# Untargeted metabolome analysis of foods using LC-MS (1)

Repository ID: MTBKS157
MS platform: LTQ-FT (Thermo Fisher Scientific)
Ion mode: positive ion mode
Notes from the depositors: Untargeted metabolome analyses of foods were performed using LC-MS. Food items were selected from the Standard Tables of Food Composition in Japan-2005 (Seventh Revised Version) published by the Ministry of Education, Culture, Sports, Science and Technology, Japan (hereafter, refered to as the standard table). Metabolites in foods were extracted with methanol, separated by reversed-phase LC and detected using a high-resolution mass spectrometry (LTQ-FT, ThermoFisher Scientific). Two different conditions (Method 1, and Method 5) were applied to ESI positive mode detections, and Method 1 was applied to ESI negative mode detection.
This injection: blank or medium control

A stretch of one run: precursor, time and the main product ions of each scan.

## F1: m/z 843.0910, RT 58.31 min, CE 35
strong (>30%): 355.275 514.599 239.169

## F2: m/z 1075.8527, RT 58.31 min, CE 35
strong (>30%): 352.421

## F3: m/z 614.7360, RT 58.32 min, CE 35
strong (>30%): 416.573 443.295 528.654
medium (5-30%): 446.619

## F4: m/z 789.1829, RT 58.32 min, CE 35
strong (>30%): 758.992 558.407 754.370 292.050 661.365 747.732 345.283

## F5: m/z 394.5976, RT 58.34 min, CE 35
strong (>30%): 377.386 326.980
medium (5-30%): 339.151 353.917 376.027 147.054 255.069 292.729 307.038 235.137 334.411 351.684 135.027 282.112
weak (<5%): 295.057 339.878 263.950 349.265 367.312 167.022

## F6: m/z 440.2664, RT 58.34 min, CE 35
strong (>30%): 404.278 422.844 353.361 421.419 319.240
medium (5-30%): 366.250 374.887

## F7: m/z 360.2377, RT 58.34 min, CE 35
strong (>30%): 324.664 343.171 342.240 205.063 261.205
medium (5-30%): 265.301 289.029 155.160 341.166 271.268 325.273 207.138 248.880 195.200 223.251 310.234 189.056 191.033 181.162 231.073

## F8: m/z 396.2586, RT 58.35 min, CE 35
strong (>30%): 247.239 378.055 159.209 379.279 313.083 238.080 253.022
medium (5-30%): 179.154 122.118 355.332

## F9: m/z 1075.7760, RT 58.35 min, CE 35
strong (>30%): 1039.198 987.927

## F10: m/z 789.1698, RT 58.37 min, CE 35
strong (>30%): 752.042 314.495

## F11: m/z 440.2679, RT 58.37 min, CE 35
strong (>30%): 422.438 421.723 147.048 404.979 400.798 364.362
medium (5-30%): 200.186 282.955 175.215 170.883 284.252 386.898 249.969 390.986 300.352

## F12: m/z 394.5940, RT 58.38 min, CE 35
strong (>30%): 377.306 376.228
medium (5-30%): 353.355 260.207 222.996 359.255 341.296 293.137 219.986 306.991 275.223 276.750 363.405 150.087 157.010 170.974 239.047 311.246
weak (<5%): 175.225 193.120 220.815 365.778

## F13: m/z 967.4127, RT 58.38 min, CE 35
strong (>30%): 508.213 925.414
medium (5-30%): 265.258

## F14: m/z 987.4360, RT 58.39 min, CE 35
strong (>30%): 486.505

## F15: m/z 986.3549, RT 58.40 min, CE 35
strong (>30%): 934.727 849.355 968.991
medium (5-30%): 599.041

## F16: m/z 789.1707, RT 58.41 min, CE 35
strong (>30%): 627.475 493.412
medium (5-30%): 654.943 398.929 439.368

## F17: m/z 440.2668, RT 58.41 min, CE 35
strong (>30%): 219.964 393.865 413.028 422.011

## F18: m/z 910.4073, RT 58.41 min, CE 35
strong (>30%): 892.076
medium (5-30%): 500.976

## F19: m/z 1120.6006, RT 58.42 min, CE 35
strong (>30%): 1056.619 688.161

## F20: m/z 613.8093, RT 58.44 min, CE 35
strong (>30%): 604.456 595.229 592.937 584.191
medium (5-30%): 372.243 564.066 594.024 176.845 597.490 565.838 551.688 555.882 539.321 279.093 552.352 603.294

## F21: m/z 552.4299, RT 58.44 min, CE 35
strong (>30%): 534.490 507.114 517.048
medium (5-30%): 491.128 314.324 364.386 535.332 495.244 312.939 422.043 257.047 490.384 520.291 498.601 359.874 296.328
weak (<5%): 463.542

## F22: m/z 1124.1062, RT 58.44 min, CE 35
strong (>30%): 849.789 880.229 1040.841
medium (5-30%): 568.166

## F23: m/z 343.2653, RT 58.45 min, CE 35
strong (>30%): 325.338
medium (5-30%): 161.131 307.093 275.039 315.133
weak (<5%): 197.198 301.736 183.171 247.086 189.147 286.912 283.108 307.783 158.824 246.188 215.265

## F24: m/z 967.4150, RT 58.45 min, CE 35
strong (>30%): 847.927 573.420 830.907 827.818 949.920 602.919
medium (5-30%): 598.687

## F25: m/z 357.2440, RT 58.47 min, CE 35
strong (>30%): 339.313
medium (5-30%): 315.967 308.200
weak (<5%): 300.030 321.361 322.322 292.884 315.125 134.861 283.180 312.227 311.316 268.949 147.038

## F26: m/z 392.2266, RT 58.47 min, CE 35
strong (>30%): 280.165 356.994 261.010 279.160 149.020 113.099
medium (5-30%): 313.059 230.906 343.152 332.319 361.291 149.896 171.095 199.209 168.150 320.671 305.910 183.145 324.795

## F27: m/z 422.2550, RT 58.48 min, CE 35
strong (>30%): 391.099 386.705 337.323 147.014 245.025 304.849 271.198
medium (5-30%): 404.860 345.231 257.026 265.312 378.255 288.242 369.366 351.319 149.054

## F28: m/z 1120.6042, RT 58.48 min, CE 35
strong (>30%): 931.353 1005.816
medium (5-30%): 758.599 607.111

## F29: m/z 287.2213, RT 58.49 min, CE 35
strong (>30%): 269.163
medium (5-30%): 141.103 175.860 278.074 269.840 246.156 96.887 161.022 223.262
weak (<5%): 214.170

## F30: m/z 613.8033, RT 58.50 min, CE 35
strong (>30%): 221.222 387.341 595.243 329.201
medium (5-30%): 433.134

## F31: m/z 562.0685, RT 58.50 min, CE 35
strong (>30%): 323.177 433.485 518.537

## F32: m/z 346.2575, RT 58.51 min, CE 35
strong (>30%): 310.933 315.107 296.933 329.369 239.116 246.136 293.117 283.092 247.309 261.211 198.132 331.817
medium (5-30%): 274.988 253.067 156.889 310.203 240.999 257.086 189.070 234.053 143.049 197.137

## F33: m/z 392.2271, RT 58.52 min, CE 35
strong (>30%): 357.128 149.052 167.815 325.140 150.008 374.195 167.034 343.171 280.051
medium (5-30%): 213.103 215.096 375.138 247.053 189.110 286.235 350.767 274.267 279.073 136.823 150.875 175.023 355.792

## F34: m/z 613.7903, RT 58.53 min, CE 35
strong (>30%): 596.064 415.282 589.725 597.258
medium (5-30%): 158.136

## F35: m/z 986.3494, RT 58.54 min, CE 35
strong (>30%): 973.426 444.203 731.319 633.273 849.032 555.784 825.994
medium (5-30%): 742.592 940.107 968.845 694.296 348.384 852.299 942.346

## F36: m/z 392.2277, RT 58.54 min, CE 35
strong (>30%): 342.885 149.025 356.999 374.258 280.072 166.903 165.090 348.091 150.052
medium (5-30%): 168.009 279.183 139.038 329.282 306.238 247.227 351.168 223.121 195.073 373.282 173.001 157.008 151.191

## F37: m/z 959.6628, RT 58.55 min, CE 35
strong (>30%): 860.808 643.416 577.389
medium (5-30%): 628.600 804.123

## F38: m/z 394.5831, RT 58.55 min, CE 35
strong (>30%): 377.337 213.039
medium (5-30%): 338.219 291.897 336.222 151.139 345.092 136.854 200.948 277.324 195.042

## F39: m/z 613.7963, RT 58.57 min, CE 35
strong (>30%): 522.712 528.014 409.055 539.073 550.747
medium (5-30%): 415.433 453.050 595.149 568.323

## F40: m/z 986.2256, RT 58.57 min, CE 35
strong (>30%): 921.576 968.421
medium (5-30%): 436.409

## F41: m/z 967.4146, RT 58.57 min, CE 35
strong (>30%): 945.933 935.065

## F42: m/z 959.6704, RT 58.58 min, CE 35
strong (>30%): 959.653

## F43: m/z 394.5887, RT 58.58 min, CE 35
strong (>30%): 377.436 341.317
medium (5-30%): 284.246 263.177 235.105 249.135 345.073 358.655 345.704
weak (<5%): 365.084 226.822

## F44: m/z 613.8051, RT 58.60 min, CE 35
strong (>30%): 355.380 569.100 596.736 441.232 607.957
medium (5-30%): 595.463 429.061 455.201

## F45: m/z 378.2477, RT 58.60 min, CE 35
strong (>30%): 361.094 343.076 360.126 328.767
medium (5-30%): 333.317 337.094 289.001 218.208 118.945 294.236 271.038 351.135 170.970 354.844 112.907 179.213 311.077 136.861 319.291 283.299 273.292 220.961

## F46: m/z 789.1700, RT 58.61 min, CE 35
strong (>30%): 747.744

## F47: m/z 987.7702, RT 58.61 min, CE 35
strong (>30%): 531.212 969.812

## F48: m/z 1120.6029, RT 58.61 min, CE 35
strong (>30%): 678.198 588.965

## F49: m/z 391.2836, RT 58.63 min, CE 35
strong (>30%): 148.916 329.130 343.101
medium (5-30%): 279.093 194.900 374.325 304.066 279.915 262.163 320.888 273.107 333.825 249.771 295.367 296.351 147.058 312.051 356.658 163.028 348.117 167.883 357.397

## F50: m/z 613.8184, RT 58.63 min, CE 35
strong (>30%): 595.549 596.457 604.561 427.375 599.178 548.298 566.860
medium (5-30%): 368.853 554.842 577.732 337.003 569.047 264.799 576.369

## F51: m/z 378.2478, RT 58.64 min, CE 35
strong (>30%): 361.020 360.235 369.335 144.928 328.983
medium (5-30%): 343.204 196.028 156.923 318.217 347.222 319.310 247.282 189.125 171.129 151.035 223.104 288.935 336.942 137.035 133.069 335.294 341.699

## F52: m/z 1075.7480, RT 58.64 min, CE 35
strong (>30%): 329.905 836.557 830.859
medium (5-30%): 810.935

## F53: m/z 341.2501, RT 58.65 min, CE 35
strong (>30%): 323.349
medium (5-30%): 247.177 240.827
weak (<5%): 243.125 153.870 217.252 257.222 171.111 296.777 175.135 200.961 324.183 142.904 242.098 210.122 279.311 300.224 310.310 295.044 147.119 283.178 197.134

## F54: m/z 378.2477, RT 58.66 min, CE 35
strong (>30%): 360.917 360.074 329.040
medium (5-30%): 113.037 161.136 152.954 343.117 184.966 346.821 348.984 149.061 179.204
weak (<5%): 240.861 175.035 169.096

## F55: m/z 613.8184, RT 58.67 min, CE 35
strong (>30%): 177.012 413.126
medium (5-30%): 442.008 596.538

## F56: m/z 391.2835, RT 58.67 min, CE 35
strong (>30%): 280.051 374.191 167.055 149.040 357.076 211.244 149.988
medium (5-30%): 193.118 343.231 207.166 169.173 261.232 129.099 167.983 155.104 374.989 332.903 278.934 303.134 325.017 137.076 219.182

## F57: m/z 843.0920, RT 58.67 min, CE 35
strong (>30%): 704.943 778.838 724.130 810.982
medium (5-30%): 701.161 824.837 626.502

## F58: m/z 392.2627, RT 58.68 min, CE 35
strong (>30%): 148.913 167.049 217.207 307.149 192.911 374.139 280.200 343.029 211.173 329.149
medium (5-30%): 260.917 357.039 247.273 284.760 295.138 375.047 169.112 239.191 278.722 150.060 265.204 114.066

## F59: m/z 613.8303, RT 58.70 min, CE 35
strong (>30%): 451.496 415.164 577.343 541.075 543.188 414.403 243.974 575.043 309.168 360.984 425.305 211.195 597.168 402.046
medium (5-30%): 594.978 553.537 586.811 578.620 526.546 221.147 554.181

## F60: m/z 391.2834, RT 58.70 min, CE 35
strong (>30%): 149.000 279.959 357.105 166.962 279.062 374.964 113.144 342.948 157.012 150.026 264.255
medium (5-30%): 341.340 141.074 189.221 199.026 361.223 334.122 136.872 347.248 260.883 328.716 374.273
